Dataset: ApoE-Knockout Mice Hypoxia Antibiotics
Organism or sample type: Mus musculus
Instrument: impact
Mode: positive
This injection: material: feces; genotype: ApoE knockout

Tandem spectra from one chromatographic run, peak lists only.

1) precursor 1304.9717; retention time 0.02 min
175.0018(54);
387.1862(58);
582.0361(50);
602.0139(87);
622.0238(58);
663.9381(54);
683.8110(88);
683.9527(157);
684.2368(58);
685.8504(69);
685.9033(50);
685.9519(123);
686.9742(61);
701.7875(38);
701.8540(137);
701.9594(999);
702.8370(41);
702.9601(175);
703.9603(620);
704.9005(58);
704.9561(90);
711.9536(382);
712.9636(105);
713.9604(170);
724.9495(43);
1218.9889(43);
1304.9574(298)

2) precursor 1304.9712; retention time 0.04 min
157.0909(42);
602.0051(46);
644.0037(23);
681.9547(79);
683.9545(215);
685.2896(38);
685.9476(140);
701.9609(999);
702.9635(260);
703.8365(32);
703.9592(453);
704.9670(75);
705.9756(36);
711.7991(23);
711.9551(74);
712.9686(62);
713.9460(46);
714.9493(34);
724.9424(27);
726.8918(37);
726.9449(27);
1071.1605(36);
1304.9778(115)

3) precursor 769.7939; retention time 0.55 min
121.0292(99);
126.0546(144);
138.0543(149);
154.0491(72);
167.0337(248);
171.1105(73);
172.0622(81);
178.0542(74);
179.0347(155);
184.0574(96);
186.0763(143);
189.0870(58);
196.0571(94);
197.0466(166);
199.1084(217);
204.0862(351);
214.0672(59);
215.0564(117);
238.0730(95);
256.0798(117);
274.0915(999);
275.0955(200);
276.0957(97);
292.1019(354);
293.1002(64);
327.1619(68);
366.1389(60);
385.1689(60);
387.1866(82);
405.1983(536);
406.1976(199);
472.2010(76);
555.2317(123);
591.2577(353);
592.2670(221);
622.0286(82)

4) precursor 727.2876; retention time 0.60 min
121.0279(165);
126.0558(193);
138.0562(52);
151.0377(79);
166.0485(58);
167.0344(373);
168.0391(53);
168.0639(69);
172.0605(98);
179.0341(154);
183.1140(52);
186.0748(151);
189.1238(125);
196.0603(69);
197.0440(318);
198.0496(59);
204.0866(307);
214.0707(160);
215.0534(74);
217.0806(57);
232.0805(65);
256.0803(135);
274.0916(999);
275.0942(150);
292.1003(281);
293.1070(85);
300.1170(199);
318.1298(166);
366.1362(90);
381.1796(61);
389.2031(61);
399.1886(170);
400.1865(50);
417.1993(113);
506.2430(257);
507.2454(65)

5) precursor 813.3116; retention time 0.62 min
120.0784(144);
121.0295(277);
126.0556(149);
138.0568(274);
144.0642(258);
150.0576(146);
151.0418(130);
166.0871(173);
167.0336(346);
168.0650(277);
186.0743(464);
197.0446(309);
199.1124(163);
201.1336(149);
204.0872(682);
214.0700(232);
227.1088(133);
232.0775(173);
256.0786(200);
274.0908(999);
292.1007(392);
293.0970(170);
300.1228(200);
318.1313(163);
366.1435(160);
367.1448(125);
387.1848(163);
389.1995(144);
405.1965(312);
417.1956(309);
449.2212(197);
500.6819(163);
506.2470(352);
507.2476(155);
622.0354(197);
678.2931(322)

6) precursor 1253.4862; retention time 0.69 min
126.0545(71);
138.0563(113);
167.0306(69);
168.0638(110);
186.0756(246);
189.0864(223);
197.0493(42);
204.0865(999);
205.0898(73);
274.0918(780);
275.0952(165);
288.1563(54);
292.1020(460);
293.1064(109);
306.1655(393);
307.1668(50);
352.1228(51);
366.0889(42);
366.1377(147);
367.1423(45);
459.1630(73);
495.1811(542);
496.1863(132);
509.2437(231);
510.2486(115);
657.2338(98);
658.2313(68);
671.2949(55);
800.3372(198);
801.3369(102);
802.3425(76);
948.3324(115);
949.3267(79);
962.3858(92);
963.3926(40);
1253.4886(115)

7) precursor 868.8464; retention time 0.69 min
121.0271(169);
126.0534(87);
140.0688(59);
144.0586(55);
150.0562(53);
167.0362(173);
186.0763(128);
187.0679(63);
196.0595(63);
197.0456(180);
199.1047(61);
204.0884(300);
214.0722(52);
215.0570(110);
217.1190(78);
232.0839(56);
256.0788(106);
257.0844(51);
274.0925(999);
275.0947(145);
292.1001(262);
318.1639(106);
366.1417(77);
369.1725(67);
495.1766(68);
519.2253(63);
527.2491(62);
537.2343(83);
555.2435(294);
573.2498(219);
574.2463(84);
603.2938(103);
622.0333(90);
789.3654(259);
790.3658(53);
791.3687(55)

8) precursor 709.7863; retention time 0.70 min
120.0813(373);
121.0300(108);
121.0855(74);
126.0532(94);
138.0556(149);
144.0639(113);
149.0243(57);
151.0402(178);
161.0900(79);
166.0863(541);
167.0331(272);
168.0669(82);
179.0320(102);
182.0460(73);
186.0755(213);
189.0847(131);
196.0616(77);
197.0441(345);
204.0854(339);
205.0897(83);
214.0732(65);
215.0535(116);
232.0817(86);
256.0805(96);
274.0908(999);
275.0951(133);
292.1010(422);
293.1015(109);
306.1671(144);
348.1012(115);
366.1361(72);
476.2792(210);
478.2454(61);
495.1810(102);
679.3624(327);
680.3566(77)

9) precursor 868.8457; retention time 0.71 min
116.0714(125);
121.0257(73);
126.0563(142);
138.0562(142);
151.0390(72);
167.0315(198);
168.0655(77);
171.1156(97);
172.0668(152);
184.0581(84);
186.0760(143);
187.0811(64);
196.0600(108);
197.0432(96);
198.0453(85);
204.0850(196);
215.0548(140);
217.1178(172);
256.0802(94);
274.0898(999);
275.0916(115);
292.1041(341);
318.1526(74);
348.1066(112);
366.1339(90);
369.1735(94);
370.1747(76);
387.1895(110);
537.2241(98);
555.2413(167);
573.2513(193);
574.2582(66);
603.2963(120);
657.2313(70);
789.3586(190);
790.3651(85)

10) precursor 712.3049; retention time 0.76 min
121.0281(219);
126.0528(84);
138.0556(60);
151.0409(73);
167.0341(353);
168.0655(56);
172.0623(79);
175.1162(73);
178.0495(53);
179.0342(260);
182.0437(53);
184.0615(69);
186.0761(147);
196.0599(119);
197.0445(382);
201.1226(103);
204.0860(147);
214.0706(120);
215.0557(90);
232.0827(108);
256.0802(139);
259.1395(157);
272.1250(67);
274.0911(999);
275.0943(149);
290.1751(52);
292.1016(310);
293.1019(79);
348.1024(72);
366.1380(68);
476.2825(548);
477.2850(157);
478.2519(71);
679.3600(713);
680.3635(275);
681.3652(57)

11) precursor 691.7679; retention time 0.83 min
121.0286(179);
126.0540(175);
138.0567(110);
144.0659(89);
151.0421(75);
167.0354(224);
168.0356(67);
168.0677(93);
179.0334(162);
182.0488(73);
186.0777(255);
187.0816(73);
196.0576(95);
197.0437(260);
201.1208(123);
204.0852(269);
205.0864(68);
214.0710(142);
215.0555(182);
217.1209(165);
219.1328(122);
232.0783(147);
238.0728(73);
256.0793(96);
274.0919(999);
275.0917(207);
292.1009(237);
300.1175(168);
318.1307(116);
366.1378(105);
399.1844(64);
417.1924(95);
418.1916(69);
435.2058(177);
436.2069(86);
495.1796(100)

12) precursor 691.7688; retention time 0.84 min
121.0266(206);
126.0542(168);
134.0608(78);
138.0535(103);
144.0658(73);
151.0404(104);
166.0512(70);
167.0336(354);
172.0590(109);
179.0321(112);
182.0440(68);
186.0771(362);
196.0560(123);
197.0451(284);
199.0682(73);
201.1232(157);
204.0867(400);
205.0880(103);
214.0717(99);
215.0538(132);
217.1188(195);
219.1317(201);
232.0798(151);
238.0690(79);
256.0830(335);
274.0915(999);
275.0976(204);
292.1030(393);
300.1196(80);
366.1390(121);
381.1758(100);
399.1873(120);
435.2068(232);
436.2136(70);
495.1785(134);
622.0269(104)
